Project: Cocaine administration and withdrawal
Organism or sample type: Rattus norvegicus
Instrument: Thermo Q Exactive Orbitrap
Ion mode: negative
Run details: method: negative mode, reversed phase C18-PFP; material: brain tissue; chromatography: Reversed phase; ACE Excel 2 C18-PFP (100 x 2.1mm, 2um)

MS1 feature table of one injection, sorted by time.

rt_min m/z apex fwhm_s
5.21 922.3 7.8e3 3
5.21 469.3 7.2e3 5
5.21 542.5 7.1e3 3
5.21 915.9 6.9e3 4
5.21 882.1 6.8e3 4
5.22 403.2 2.6e4 2
5.22 307.2 2.2e4 2
5.22 565.3 1.9e4 2
5.22 886.7 1.7e4 1
5.22 243.0 1.6e4 3
5.22 456.4 1.5e4 2
5.22 670.5 1.4e4 3
5.22 101.0 1.3e4 6
5.22 566.3 1.3e4 3
5.22 453.2 1.1e4 2
5.22 487.1 1.1e4 5
5.22 917.2 1.0e4 2
5.22 418.2 1.0e4 5
5.22 667.5 9.8e3 4
5.22 337.4 9.3e3 3
5.22 582.1 9.2e3 3
5.22 923.9 8.2e3 1
5.22 632.3 8.0e3 5
5.22 219.3 8.0e3 7
5.22 155.1 6.9e3 4
5.22 505.3 6.8e3 2
5.22 530.5 6.3e3 4
5.22 355.9 3.8e4 5
5.22 381.0 3.8e4 2
5.22 371.1 3.5e4 2
5.22 185.0 2.0e4 3
5.22 452.1 1.8e4 4
5.22 680.3 1.4e4 3
5.22 983.3 1.4e4 4
5.22 306.4 1.3e4 3
5.22 704.5 1.2e4 2
5.22 703.3 1.2e4 4
5.22 480.3 1.2e4 2
5.22 822.6 1.2e4 7
5.22 657.1 9.9e3 4
